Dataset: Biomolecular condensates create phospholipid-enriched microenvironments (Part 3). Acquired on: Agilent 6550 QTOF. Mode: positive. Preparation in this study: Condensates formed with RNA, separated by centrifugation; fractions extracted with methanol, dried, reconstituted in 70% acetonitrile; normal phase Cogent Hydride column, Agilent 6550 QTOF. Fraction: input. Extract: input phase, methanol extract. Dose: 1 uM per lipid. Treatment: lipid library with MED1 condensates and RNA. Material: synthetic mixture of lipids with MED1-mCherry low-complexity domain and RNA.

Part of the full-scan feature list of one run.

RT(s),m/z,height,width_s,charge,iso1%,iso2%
68,230.175,2.4e4,25,-,-,-
68,301.239,2.3e4,26,-,-,-
68,267.160,2.2e4,22,-,-,-
68,289.250,2.1e4,15,-,-,-
68,253.215,2.0e4,16,-,-,-
68,197.118,1.9e4,11,-,-,-
68,302.234,1.8e4,8,-,-,-
68,232.155,1.8e4,7,-,-,-
68,281.210,1.8e4,8,-,-,-
68,225.184,1.8e4,7,-,-,-
68,287.187,1.7e4,5,-,-,-
69,431.235,2.7e4,5,-,-,-
69,300.255,2.2e4,21,-,-,-
72,199.134,2.3e4,25,-,-,-
72,253.179,2.0e4,19,-,-,-
73,129.066,2.7e4,16,-,-,-
73,322.133,2.4e4,6,-,-,-
73,161.096,2.3e4,23,-,-,-
73,338.233,1.9e4,9,-,-,-
74,221.175,2.6e4,25,-,-,-
74,305.271,1.9e4,17,-,-,-
79,711.344,1.6e4,7,-,-,-
79,30.553,1.3e4,4,-,-,-
79,30.611,1.3e4,4,-,-,-
79,1336.576,1.2e4,4,2,169,-
79,30.670,9.9e3,4,-,-,-
80,623.386,2.6e4,5,1,38,-
80,695.443,2.1e4,5,-,-,-
80,31.556,2.0e4,4,-,-,-
80,31.497,1.9e4,5,-,-,-
80,31.616,1.5e4,4,-,-,-
80,1342.925,1.3e4,4,1,98,-
80,31.437,1.2e4,4,-,-,-
80,683.314,1.2e4,5,-,-,-
80,712.470,8.6e3,4,-,-,-
80,548.504,8.4e3,4,-,-,-
81,547.459,1.7e4,4,-,-,-
81,219.174,1.7e4,7,-,-,-
81,586.439,1.4e4,5,-,-,-
81,475.301,1.2e4,4,-,-,-
81,575.489,1.2e4,4,-,-,-
81,482.407,7.3e3,4,-,-,-
81,708.511,5.8e3,4,-,-,-
82,487.333,2.8e4,3,-,-,-
82,647.459,2.5e4,6,1,45,-
82,197.154,8.0e3,5,-,-,-
82,225.184,7.7e3,4,-,-,-
82,221.152,7.3e3,4,-,-,-
82,438.380,6.6e3,5,-,-,-
86,407.302,2.7e4,15,-,-,-
88,173.132,2.7e4,9,-,-,-
88,408.307,2.2e4,14,-,-,-
90,673.660,2.9e4,11,-,-,-
92,333.300,2.3e4,6,-,-,-
92,324.288,2.3e4,11,-,-,-
92,319.298,2.2e4,10,-,-,-
93,354.228,2.6e4,4,-,-,-
94,329.196,2.5e4,6,-,-,-
94,595.421,2.1e4,8,-,-,-
94,366.302,2.0e4,10,-,-,-
94,282.278,1.7e4,7,-,-,-
95,280.262,3.0e4,6,-,-,-
95,278.248,2.7e4,7,-,-,-
95,122.096,2.0e4,9,-,-,-
96,363.310,1.7e4,5,-,-,-
96,930.191,1.7e4,6,-,-,-
97,444.333,2.5e4,4,-,-,-
97,175.147,1.7e4,6,-,-,-
97,422.322,1.7e4,8,-,-,-
97,277.246,1.2e4,5,-,-,-
97,638.100,1.1e4,4,-,-,-
98,242.211,3.0e4,13,-,-,-
98,254.211,2.9e4,19,-,-,-
98,272.222,2.6e4,8,-,-,-
98,471.379,2.6e4,4,-,-,-
98,250.178,2.1e4,5,-,-,-
98,95.085,2.0e4,9,-,-,-
98,335.320,1.8e4,9,-,-,-
98,89.070,1.7e4,7,-,-,-
98,354.285,1.5e4,7,-,-,-
98,199.169,1.5e4,6,-,-,-
98,236.164,1.4e4,6,-,-,-
98,307.298,1.4e4,7,-,-,-
98,137.095,1.3e4,5,-,-,-
98,197.153,1.3e4,5,-,-,-
98,153.090,1.2e4,5,-,-,-
98,167.106,1.2e4,6,-,-,-
98,121.051,1.2e4,5,-,-,-
98,249.220,1.1e4,4,-,-,-
98,246.170,1.1e4,5,-,-,-
98,199.134,1.1e4,5,-,-,-
99,444.379,2.9e4,17,-,-,-
99,317.056,2.8e4,10,-,-,-
99,629.152,2.4e4,11,-,-,-
99,332.184,2.4e4,5,-,-,-
99,383.983,2.2e4,53,-,-,-
99,254.175,2.0e4,7,-,-,-
99,241.180,2.0e4,7,-,-,-
99,346.010,1.9e4,7,-,-,-
99,239.162,1.8e4,5,-,-,-
99,213.184,1.8e4,8,-,-,-
99,313.162,1.8e4,4,-,-,-
99,355.331,1.7e4,5,-,-,-
99,109.100,1.7e4,7,-,-,-
99,169.086,1.7e4,6,-,-,-
99,213.148,1.6e4,6,-,-,-
99,325.273,1.6e4,6,-,-,-
99,271.190,1.5e4,6,-,-,-
99,370.258,1.5e4,6,-,-,-
99,267.159,1.5e4,6,-,-,-
99,223.168,1.4e4,6,-,-,-
99,211.132,1.4e4,7,-,-,-
99,273.172,1.4e4,5,-,-,-
99,257.174,1.3e4,6,-,-,-
99,243.160,1.3e4,6,-,-,-
99,171.138,1.3e4,5,-,-,-
99,251.199,1.3e4,6,-,-,-
99,416.217,1.3e4,6,-,-,-
99,149.059,1.3e4,5,-,-,-
99,342.226,1.3e4,5,-,-,-
99,280.190,1.3e4,5,-,-,-
99,299.221,1.2e4,5,-,-,-
99,327.253,1.2e4,5,-,-,-
99,286.242,1.2e4,4,-,-,-
99,196.169,1.2e4,4,-,-,-
99,264.195,1.2e4,4,-,-,-
99,341.269,1.1e4,6,-,-,-
99,229.144,1.1e4,6,-,-,-
99,215.127,1.1e4,4,-,-,-
99,253.179,1.1e4,4,-,-,-
99,115.074,1.0e4,4,-,-,-
99,139.111,1.0e4,4,-,-,-
99,217.107,9.3e3,4,-,-,-
99,238.178,8.6e3,4,-,-,-
100,123.080,2.7e4,10,-,-,-
100,773.587,2.5e4,7,1,56,-
100,307.201,2.5e4,6,-,-,-
100,386.326,2.4e4,9,-,-,-
100,285.205,1.9e4,6,-,-,-
100,309.207,1.9e4,9,-,-,-
100,173.082,1.6e4,5,-,-,-
100,97.064,1.5e4,7,-,-,-
100,183.101,1.5e4,5,-,-,-
100,236.128,1.5e4,5,-,-,-
100,384.311,1.3e4,5,-,-,-
100,111.043,1.2e4,4,-,-,-
100,292.225,1.2e4,4,-,-,-
100,168.102,1.1e4,5,-,-,-
100,197.117,1.1e4,4,-,-,-
100,256.192,1.1e4,4,-,-,-
100,473.265,9.3e3,4,-,-,-
100,163.146,9.1e3,4,-,-,-
100,222.148,9.1e3,4,-,-,-
100,346.264,8.5e3,4,-,-,-
100,277.213,8.5e3,4,-,-,-
101,258.206,2.4e4,7,-,-,-
101,242.176,2.3e4,7,-,-,-
101,278.210,1.2e4,5,-,-,-
101,274.202,1.1e4,4,-,-,-
101,267.123,9.5e3,4,-,-,-
104,224.164,2.7e4,12,-,-,-
104,329.243,2.6e4,4,-,-,-
104,281.247,2.4e4,43,-,-,-
104,396.394,1.8e4,7,-,-,-
105,177.088,2.3e4,30,-,-,-
105,903.398,1.5e4,13,-,-,-
108,150.988,2.5e4,15,-,-,-
111,253.215,1.8e4,46,-,-,-
112,448.362,1.3e4,13,-,-,-
112,329.095,2.7e4,30,-,-,-
112,314.096,1.6e4,26,-,-,-
112,930.149,1.4e4,9,-,-,-
114,688.520,1.7e4,8,-,-,-
114,272.187,1.7e4,18,-,-,-
116,89.034,2.9e4,50,-,-,-
116,257.175,2.2e4,41,-,-,-
116,338.234,1.5e4,21,-,-,-
116,473.265,1.4e4,25,-,-,-
116,723.097,1.3e4,8,-,-,-
116,282.279,1.3e4,31,-,-,-
116,224.129,1.2e4,33,-,-,-
116,572.096,1.2e4,7,-,-,-
116,235.169,1.1e4,23,-,-,-
116,153.091,1.1e4,29,-,-,-
116,285.242,2.7e4,47,-,-,-
116,371.075,2.6e4,11,-,-,-
116,370.224,1.7e4,4,-,-,-
116,111.044,1.6e4,31,-,-,-
116,492.389,1.6e4,15,-,-,-
116,335.231,1.3e4,30,-,-,-
116,179.106,1.2e4,25,-,-,-
116,252.240,1.2e4,9,-,-,-
116,332.243,1.1e4,27,-,-,-
116,283.189,1.1e4,10,-,-,-
116,270.213,9.8e3,25,-,-,-
117,213.184,2.6e4,38,-,-,-
117,313.237,2.5e4,52,-,-,-
117,271.190,2.3e4,43,-,-,-
117,239.156,2.2e4,42,-,-,-
117,268.067,2.0e4,10,-,-,-
